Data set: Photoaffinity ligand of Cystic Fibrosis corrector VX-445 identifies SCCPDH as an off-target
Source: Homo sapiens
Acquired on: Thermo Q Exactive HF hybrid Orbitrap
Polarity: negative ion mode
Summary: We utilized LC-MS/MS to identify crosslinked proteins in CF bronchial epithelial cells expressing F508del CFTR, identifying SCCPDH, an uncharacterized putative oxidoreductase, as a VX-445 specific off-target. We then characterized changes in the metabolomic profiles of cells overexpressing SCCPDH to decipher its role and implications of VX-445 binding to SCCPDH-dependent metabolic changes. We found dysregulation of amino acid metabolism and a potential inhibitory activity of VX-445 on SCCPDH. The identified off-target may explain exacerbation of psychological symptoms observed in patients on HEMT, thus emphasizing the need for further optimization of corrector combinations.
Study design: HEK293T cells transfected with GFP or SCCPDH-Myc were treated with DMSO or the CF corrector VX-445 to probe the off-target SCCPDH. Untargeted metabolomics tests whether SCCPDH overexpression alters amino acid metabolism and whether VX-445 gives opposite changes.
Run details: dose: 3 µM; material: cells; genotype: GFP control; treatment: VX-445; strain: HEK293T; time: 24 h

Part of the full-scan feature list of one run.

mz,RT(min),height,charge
146.938,0.03,1.5e6,1
134.864,0.03,6.8e5,-
336.859,0.04,9.8e5,1
106.040,0.13,2.5e5,-
106.041,0.24,2.7e5,-
132.867,0.27,3.2e5,-
132.867,0.34,3.2e5,-
106.041,0.35,4.3e5,-
132.867,0.42,3.1e5,-
106.041,0.57,2.4e5,-
132.867,0.59,2.9e5,-
116.928,0.59,2.6e5,-
116.928,0.64,2.7e5,-
132.867,0.65,2.7e5,-
116.928,0.69,2.7e5,-
116.928,0.80,2.7e5,-
106.041,1.03,2.5e5,-
87.003,1.17,6.1e5,-
87.003,1.20,2.5e6,-
87.003,1.21,3.2e6,-
375.053,1.21,7.5e5,1
196.996,1.21,5.4e5,-
329.047,1.21,4.9e5,1
195.999,1.21,2.6e5,-
87.003,1.22,3.2e6,-
86.007,1.22,7.5e5,-
339.200,1.25,8.6e5,1
265.148,1.25,5.2e5,1
197.807,1.25,3.0e5,-
325.184,1.26,1.8e6,1
312.172,1.27,4.1e5,1
311.169,1.28,2.2e6,-
297.153,1.29,9.3e5,1
145.051,1.32,4.8e5,1
242.176,1.35,7.9e5,1
187.097,1.39,4.2e5,1
112.985,1.46,2.7e6,-
112.985,1.47,4.0e6,1
248.080,1.47,2.9e5,2
573.391,1.47,1.2e6,1
